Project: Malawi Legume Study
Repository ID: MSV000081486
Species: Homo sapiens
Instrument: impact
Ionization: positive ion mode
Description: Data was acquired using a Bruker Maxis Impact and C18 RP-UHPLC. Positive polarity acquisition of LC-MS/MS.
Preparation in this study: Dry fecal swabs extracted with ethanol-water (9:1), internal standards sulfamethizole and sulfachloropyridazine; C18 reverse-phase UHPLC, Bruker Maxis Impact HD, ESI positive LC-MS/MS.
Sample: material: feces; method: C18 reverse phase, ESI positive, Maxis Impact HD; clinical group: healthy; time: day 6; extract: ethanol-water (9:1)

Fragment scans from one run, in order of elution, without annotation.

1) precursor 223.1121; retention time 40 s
119.075 16
120.081 20
131.083 4
158.097 22
159.099 6
176.107 100
177.108 12

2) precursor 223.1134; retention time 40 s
118.068 7
119.072 6
120.083 16
158.095 7
176.106 100
177.111 17

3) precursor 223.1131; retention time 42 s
119.071 8
158.096 16
176.106 100
177.108 11

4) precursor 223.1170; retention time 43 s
119.073 13
158.098 10
176.106 100
177.110 11
223.113 8

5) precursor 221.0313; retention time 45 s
103.058 8
118.062 6
119.071 10
130.071 7
158.097 12
176.105 100
216.970 5

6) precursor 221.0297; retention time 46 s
91.056 7
117.067 17
118.067 9
119.072 12
127.039 8
131.089 9
137.057 9
158.095 45
176.072 9
176.107 100
181.036 8
196.912 7
198.970 7
200.130 9

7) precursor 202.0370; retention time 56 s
86.099 16
119.047 15
121.064 32
129.023 21
138.027 100
147.043 14
165.054 26
178.964 12
179.041 19
180.042 37
188.038 15
189.047 16
193.019 35
202.037 18

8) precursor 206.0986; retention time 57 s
118.066 11
132.081 5
144.082 8
146.060 43
147.064 6
159.091 10
170.059 5
188.070 100
189.073 11

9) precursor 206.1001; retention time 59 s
118.066 17
132.079 8
143.073 6
144.080 17
146.060 48
159.091 10
170.059 6
188.069 100
189.074 8

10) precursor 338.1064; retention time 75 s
81.897 32
143.002 20
176.037 20
192.101 23
221.106 19
231.020 21
250.864 18
288.159 23
304.123 40
306.094 23
318.138 19
321.076 22
327.133 20
338.111 100

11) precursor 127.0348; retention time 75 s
83.089 20
84.962 100
102.971 59
109.030 32

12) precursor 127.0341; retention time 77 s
84.962 100
102.972 48
109.026 5
110.057 7
112.032 6
112.933 9
120.979 14

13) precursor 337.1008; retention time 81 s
144.044 5
158.928 3
172.995 3
178.115 4
237.019 4
263.917 4
273.908 3
292.114 6
300.964 4
301.934 5
310.999 4
311.884 3
324.709 4
337.104 100

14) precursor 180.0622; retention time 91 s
83.087 7
95.051 5
105.034 100
106.041 5
111.971 6
116.996 5
129.858 5
136.008 5
145.977 7
149.036 6
157.976 10
159.973 5
168.049 5
169.037 4

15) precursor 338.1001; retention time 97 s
105.036 24
127.087 24
127.959 31
129.103 42
178.954 41
192.058 44
205.963 31
210.934 33
270.930 34
296.912 31
297.224 29
303.051 27
311.191 27
338.099 100

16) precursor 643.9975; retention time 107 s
266.789 83
323.892 80
430.206 72
472.059 74
485.656 70
491.942 70
542.480 89
569.374 67
571.263 93
574.232 72
602.029 76
602.874 87
636.649 70
641.024 100

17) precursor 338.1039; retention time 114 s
120.080 100
173.042 37
175.072 47
176.063 36
234.129 64
253.942 44
256.986 58
258.085 51
275.777 44
289.957 46
303.189 39
308.025 41
327.148 36
335.190 39

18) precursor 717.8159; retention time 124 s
126.054 18
138.052 45
139.056 11
168.065 64
169.067 19
204.086 41
233.132 11
366.138 100
367.137 24
370.040 11
373.902 11
640.634 10
704.363 19
706.365 10

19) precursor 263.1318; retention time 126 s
103.057 5
116.071 100
117.074 8
119.087 6
120.083 66
121.089 14
142.993 7
151.015 6
179.002 8
195.003 5
207.066 7
220.744 7
235.930 6
252.069 6

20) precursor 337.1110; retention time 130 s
120.081 18
129.100 6
173.062 6
173.078 6
180.074 5
187.144 5
189.128 5
211.011 5
233.166 11
282.076 7
297.002 6
312.935 5
328.152 7
337.106 100

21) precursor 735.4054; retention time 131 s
141.102 12
204.090 18
266.143 10
294.176 9
346.980 9
348.210 9
364.051 10
371.192 61
380.042 9
624.431 8
624.522 11
644.045 10
719.257 9
735.402 100

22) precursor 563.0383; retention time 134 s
140.070 5
271.031 10
293.013 100
294.019 17
295.008 18
311.022 5
344.990 5
363.006 6

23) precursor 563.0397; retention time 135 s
271.012 7
271.036 12
293.013 100
294.016 27
295.007 15
311.019 11
344.109 8
362.999 9
367.843 11
388.368 7
391.402 7
423.916 7
444.261 8
461.537 7

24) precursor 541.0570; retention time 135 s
156.012 67
250.728 12
271.032 100
272.036 17
293.009 10
296.998 10
313.887 12
334.976 9
339.989 11
363.019 10
398.738 12
486.121 12
519.438 10
520.246 10

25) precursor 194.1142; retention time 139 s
89.063 10
117.091 11
120.080 60
121.081 9
135.984 13
138.029 14
150.092 9
150.132 9
152.960 10
161.064 9
164.107 76
176.106 9
177.037 9
194.117 100

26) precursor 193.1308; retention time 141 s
120.081 11
135.045 10
148.080 7
150.003 9
150.096 13
164.106 26
165.009 9
169.018 7
170.971 7
172.891 9
173.080 7
189.126 12
191.009 7
193.133 100

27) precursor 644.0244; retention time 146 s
129.055 65
274.913 58
353.155 60
393.842 60
425.834 65
429.035 58
432.228 60
475.980 69
492.049 81
497.512 65
501.843 100
550.005 62
591.927 60
637.472 58

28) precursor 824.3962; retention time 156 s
75.045 21
126.062 13
138.056 46
139.058 16
168.062 26
173.118 13
186.079 12
199.103 22
204.086 100
366.136 69
425.268 12
545.289 54
589.260 14
769.060 12

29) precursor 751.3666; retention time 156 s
138.054 36
144.069 8
168.066 58
171.113 9
186.077 25
204.085 65
205.089 17
366.140 100
367.142 25
545.293 37
589.303 12
670.342 9
670.830 13
751.360 11

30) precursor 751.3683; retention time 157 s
126.055 7
138.054 55
168.066 35
186.076 19
204.085 64
294.178 7
312.196 7
366.139 100
367.139 11
545.298 28
546.300 13
670.346 8
670.839 8
751.367 9

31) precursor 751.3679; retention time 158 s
126.055 14
138.055 62
168.066 34
181.098 21
186.074 28
199.104 12
204.085 62
366.137 100
367.140 20
545.288 18
546.289 8
670.334 9
670.841 10
751.370 9

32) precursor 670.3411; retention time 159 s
126.054 35
138.051 24
199.109 22
204.085 100
227.185 13
487.831 12
535.193 14
545.302 13
581.494 11
588.492 11
601.008 15
622.028 42
624.062 11
663.378 13

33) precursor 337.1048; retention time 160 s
85.087 6
87.107 6
120.081 8
121.021 7
142.123 9
158.107 8
203.152 7
223.013 9
224.833 6
228.907 6
260.921 6
279.223 7
281.124 7
337.100 100

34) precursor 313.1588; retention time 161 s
119.999 6
120.081 100
149.060 16
149.134 6
166.083 7
168.101 6
188.052 7
191.070 9
191.177 5
199.101 7
207.029 5
239.992 6
247.282 8
310.235 7

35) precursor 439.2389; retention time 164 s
136.008 24
147.043 60
204.100 74
221.132 29
252.160 17
256.054 22
272.122 18
275.177 44
292.199 100
323.092 27
358.141 18
412.977 18
420.140 17
434.038 19

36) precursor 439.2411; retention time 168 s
119.048 12
147.044 100
148.044 5
172.147 6
204.100 72
205.105 13
218.119 9
274.186 17
275.174 20
292.201 73
293.203 23
318.183 6
421.211 14
439.241 79

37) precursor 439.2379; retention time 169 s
119.051 35
147.045 100
148.047 17
174.061 12
198.022 9
203.116 9
204.100 59
221.129 16
274.186 17
275.176 18
292.199 44
337.842 10
401.980 9
439.242 35

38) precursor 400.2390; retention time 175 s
120.079 50
121.085 21
133.964 22
140.082 24
142.123 28
143.118 100
171.115 78
201.012 23
255.151 49
294.855 34
308.970 27
343.867 53
349.240 30
363.084 27

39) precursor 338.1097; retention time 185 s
103.054 23
116.050 19
143.124 31
153.067 19
170.993 18
171.095 17
175.038 26
177.057 17
216.055 20
261.063 20
273.118 30
311.202 27
329.344 36
338.106 100

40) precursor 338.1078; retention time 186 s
151.114 26
189.054 21
228.137 23
250.938 23
272.932 29
276.156 22
291.088 22
294.143 21
313.208 22
322.151 23
324.882 24
330.959 24
331.216 44
338.107 100

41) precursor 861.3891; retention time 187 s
86.098 19
130.063 10
249.119 11
282.166 12
482.949 10
494.923 10
530.290 11
574.019 11
575.298 10
702.841 13
724.592 10
728.090 20
849.761 11
861.388 100

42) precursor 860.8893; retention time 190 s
136.078 34
159.088 81
169.098 29
274.105 32
308.133 50
454.475 34
478.267 39
571.752 31
628.079 32
792.085 30
850.649 31
856.886 32
858.509 30
860.891 100

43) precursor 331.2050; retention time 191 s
86.097 15
95.086 9
152.975 9
175.087 9
224.977 10
238.070 9
247.070 13
251.061 9
264.958 10
287.067 9
289.947 9
298.878 12
302.377 11
331.206 100

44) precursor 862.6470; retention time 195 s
120.081 14
136.076 8
144.062 5
159.090 9
283.141 5
733.401 6
754.971 5
776.436 5
814.878 5
836.149 6
857.384 6
860.880 33
861.141 100
862.656 14

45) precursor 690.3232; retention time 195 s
112.090 18
120.081 91
130.066 68
132.079 17
136.076 74
159.091 100
170.057 19
198.101 21
207.115 19
214.128 23
279.149 20
683.496 21
683.704 22
687.900 21

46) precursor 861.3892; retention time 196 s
120.082 14
130.064 8
159.090 8
225.129 6
348.176 5
366.172 5
378.032 5
517.121 6
591.416 5
826.340 5
850.134 8
856.649 7
857.390 8
861.384 100

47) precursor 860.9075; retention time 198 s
120.081 53
136.075 96
159.094 100
170.060 77
275.143 67
430.120 60
508.039 55
514.892 61
624.326 52
683.220 51
854.893 59
856.875 63
857.371 91
857.889 59

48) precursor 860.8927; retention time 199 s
112.088 20
120.080 24
136.076 18
142.051 13
185.102 12
502.197 12
552.831 14
696.290 13
743.330 13
837.825 14
843.380 12
858.389 19
858.446 12
860.889 100

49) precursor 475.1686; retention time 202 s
212.896 9
242.087 9
283.150 11
298.329 9
299.137 100
300.142 40
304.064 11
306.715 9
306.893 10
340.786 10
365.960 9
386.286 10
428.021 9
475.172 79

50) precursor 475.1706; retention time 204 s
118.002 13
199.214 12
211.121 14
212.067 12
279.015 12
299.136 100
300.142 28
355.439 14
371.840 11
407.442 16
434.025 12
437.791 11
440.478 12
475.170 83

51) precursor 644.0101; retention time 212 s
182.895 11
227.138 10
433.328 14
522.234 11
533.172 12
549.302 12
590.917 14
591.677 10
610.388 11
622.050 11
628.518 10
631.835 10
635.194 11
644.008 100

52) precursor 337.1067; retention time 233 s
85.033 8
94.079 6
148.094 6
157.140 11
174.096 7
230.077 11
299.879 10
301.164 7
313.909 8
317.000 7
320.173 16
328.139 10
331.222 14
337.104 100

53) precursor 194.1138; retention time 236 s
107.047 7
135.045 51
150.094 6
155.001 6
163.074 7
170.970 5
178.061 8
180.032 10
188.943 7
188.979 7
194.116 100

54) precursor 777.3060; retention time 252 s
184.086 9
285.124 11
299.135 100
303.131 9
482.934 8
599.682 9
601.261 11
602.273 10
610.368 7
613.978 8
732.429 7
736.850 10
746.361 7
769.228 10

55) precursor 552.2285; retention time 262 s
395.218 18
396.221 14
413.233 49
414.237 24
415.232 13
431.241 26
493.148 12
493.191 42
494.190 18
511.201 31
512.207 14
529.213 100
530.215 17
531.219 17

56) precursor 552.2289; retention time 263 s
377.215 12
395.228 37
411.222 11
413.235 59
414.238 38
431.246 65
432.252 15
475.987 13
492.473 11
493.197 30
511.205 38
529.212 100
530.223 47
531.217 23

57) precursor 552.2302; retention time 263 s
395.223 19
396.233 10
413.234 78
414.218 12
431.241 27
432.256 10
449.262 25
493.192 30
511.211 23
512.221 13
513.216 13
529.217 100
530.193 14
531.211 24

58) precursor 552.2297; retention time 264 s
136.922 8
395.225 25
413.233 44
414.237 17
431.244 20
432.255 8
489.221 13
493.190 17
511.202 30
512.202 8
513.205 14
529.214 100
530.215 35
531.212 9

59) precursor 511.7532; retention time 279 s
121.107 10
149.132 11
189.160 9
279.039 10
293.023 11
359.197 9
363.991 8
418.425 8
425.095 21
481.074 15
500.245 100
500.747 58
501.247 16
502.767 10

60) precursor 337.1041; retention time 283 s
136.011 8
144.096 6
169.105 8
180.881 7
180.928 7
232.983 8
256.162 7
261.133 6
270.053 7
278.184 7
303.009 8
305.031 8
321.179 7
337.103 100

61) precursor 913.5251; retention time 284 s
141.018 20
323.100 15
423.360 47
424.373 19
441.373 100
442.378 23
459.383 13
599.383 25
600.404 13
605.441 16
617.401 15
635.420 37
636.416 13
767.453 13

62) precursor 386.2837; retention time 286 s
144.112 6
163.094 4
176.149 4
183.173 12
186.005 6
230.858 4
270.888 4
284.981 5
352.050 7
361.243 4
367.269 4
375.050 4
384.356 4
386.289 100

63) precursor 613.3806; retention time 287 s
177.029 16
215.183 17
243.206 11
283.025 11
365.303 15
383.330 100
384.332 35
413.228 20
442.998 11
458.827 11
511.196 22
535.326 14
558.260 15
577.376 16

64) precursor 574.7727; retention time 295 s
127.041 12
195.005 10
201.003 11
245.039 11
279.037 28
481.084 24
482.092 12
554.269 9
554.764 11
563.265 100
563.762 73
564.257 35
564.293 19
564.773 12

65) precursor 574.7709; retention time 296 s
119.090 13
149.133 10
201.011 19
215.184 12
279.033 11
458.953 10
481.089 62
503.255 10
554.249 24
554.744 10
555.021 11
563.266 100
563.762 66
564.267 17

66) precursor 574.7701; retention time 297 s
113.074 11
121.101 9
161.135 10
279.035 18
280.043 13
280.068 10
415.252 10
481.104 11
527.511 10
554.250 10
554.740 11
563.259 68
563.770 100
564.272 14

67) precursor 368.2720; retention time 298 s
85.032 50
96.087 11
144.102 10
161.072 10
161.131 10
163.147 11
190.168 9
223.150 10
225.034 10
230.907 10
252.987 11
310.218 9
362.841 11
368.274 100

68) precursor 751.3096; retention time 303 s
140.102 11
178.022 9
223.108 9
255.044 9
337.203 9
378.138 9
410.045 10
437.190 100
438.196 35
448.830 10
609.322 11
676.363 9
683.228 9
718.231 9

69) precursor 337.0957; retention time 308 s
82.947 59
140.900 67
153.166 64
161.979 62
228.100 62
263.150 64
264.206 72
280.017 67
280.118 100
280.943 64
282.171 67
303.069 69
329.149 69
335.125 56

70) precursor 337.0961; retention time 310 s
74.939 63
133.025 67
162.134 67
177.013 65
178.934 51
247.124 60
265.193 95
273.002 100
274.956 60
275.952 56
285.941 51
291.079 56
310.838 65
311.944 53

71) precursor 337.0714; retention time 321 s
105.072 56
159.008 56
210.209 82
253.133 48
294.136 54
297.907 48
303.078 90
316.976 50
318.910 100
320.165 52
320.685 52
329.678 56
330.178 54
335.218 70

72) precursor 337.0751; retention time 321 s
109.101 77
130.999 43
167.110 40
226.060 57
242.753 64
264.007 51
265.128 100
270.007 47
272.279 43
293.113 62
314.218 42
324.378 47
329.802 42
335.207 66

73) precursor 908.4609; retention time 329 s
123.068 13
126.055 11
140.071 12
152.064 16
220.034 13
276.059 10
438.295 17
516.309 100
517.309 19
518.318 11
519.336 13
547.642 10
613.051 10
908.467 53

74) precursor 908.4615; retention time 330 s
122.063 25
140.065 22
170.080 12
220.037 19
276.059 16
389.086 12
496.184 13
516.306 87
517.313 29
518.316 18
565.341 16
744.372 13
890.466 14
908.465 100

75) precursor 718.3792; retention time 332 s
176.004 10
182.999 13
226.041 25
286.064 13
294.893 11
295.973 10
304.055 24
388.093 31
389.110 16
439.203 13
584.252 12
618.257 11
708.669 10
718.378 100

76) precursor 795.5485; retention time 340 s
115.962 7
149.131 5
193.111 6
231.873 5
307.218 6
327.195 6
446.831 5
526.119 9
600.133 7
633.156 6
648.332 8
734.343 7
793.022 6
795.542 100

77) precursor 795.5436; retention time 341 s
142.946 3
180.220 2
192.881 3
362.250 5
549.582 3
582.426 2
621.150 3
669.021 3
749.263 3
751.991 2
773.056 4
775.404 3
780.494 2
795.549 100

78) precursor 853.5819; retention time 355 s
120.082 5
179.013 6
204.090 7
302.000 7
384.376 6
388.451 6
508.161 5
557.931 6
657.976 5
681.200 7
795.939 7
815.165 6
835.460 6
853.588 100

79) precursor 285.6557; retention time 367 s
102.058 44
104.106 100
106.113 49
152.038 44
167.023 42
180.959 64
184.069 74
226.012 44
236.967 46
258.746 44
266.190 54
269.308 54
275.150 56
279.143 43

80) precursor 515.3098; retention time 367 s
86.099 13
104.109 79
146.982 13
184.074 11
216.979 4
240.105 4
313.275 15
314.272 4
459.249 100
460.252 11
478.334 11
485.765 6
515.315 94

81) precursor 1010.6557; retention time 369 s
104.109 11
313.270 9
459.250 41
460.251 8
515.322 21
515.817 4
516.323 5
518.324 100
519.325 27

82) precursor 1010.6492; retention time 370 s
104.107 13
459.249 33
460.254 8
515.319 20
516.318 5
518.268 6
518.324 100
519.325 19
520.331 4

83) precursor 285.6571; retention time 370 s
83.085 32
105.109 29
131.063 26
136.926 26
150.037 23
184.072 75
229.984 24
247.110 22
266.145 28
268.298 27
269.175 22
275.082 24
275.146 100
277.140 30

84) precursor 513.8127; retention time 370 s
104.109 100
140.070 8
146.983 12
184.072 17
216.971 8
240.099 13
313.270 10
314.276 9
449.192 8
457.967 9
459.246 39
478.324 11
487.376 8
513.814 20

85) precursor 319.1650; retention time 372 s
86.111 8
91.056 6
93.947 7
98.984 8
167.050 9
183.123 8
241.097 8
260.862 9
263.060 7
276.810 7
277.152 11
282.929 7
288.125 9
319.166 100

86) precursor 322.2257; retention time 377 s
95.085 7
109.101 7
112.030 35
121.036 5
131.002 9
143.059 5
149.011 14
167.024 14
211.210 5
217.129 94
223.047 19
285.172 14
303.189 13
322.224 100

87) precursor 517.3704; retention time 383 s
86.032 5
100.069 6
104.106 12
121.989 5
124.998 16
146.983 9
184.074 100
312.021 5
313.283 9
357.125 6
431.274 5
459.249 16
460.225 6
517.365 77

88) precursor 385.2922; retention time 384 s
80.957 10
84.084 7
84.964 6
163.148 8
257.144 10
295.861 8
321.197 9
325.326 6
327.197 7
335.198 11
337.196 7
365.194 6
373.202 7
385.292 100

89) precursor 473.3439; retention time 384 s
101.899 7
117.097 8
140.067 9
204.150 8
214.923 6
218.034 7
281.118 7
310.109 7
349.244 7
413.857 8
422.762 7
470.333 6
470.999 7
473.344 100

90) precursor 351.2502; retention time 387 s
96.008 8
109.103 7
118.992 7
163.109 6
184.072 6
216.925 6
256.042 6
275.151 6
284.897 6
297.880 9
309.295 8
330.221 7
348.748 11
351.249 100

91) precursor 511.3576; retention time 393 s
104.107 47
124.997 5
142.025 5
184.073 100
185.075 5
215.132 5
259.116 8
337.274 17
338.271 10
357.238 5
479.002 5
492.348 7
509.353 5
511.358 29
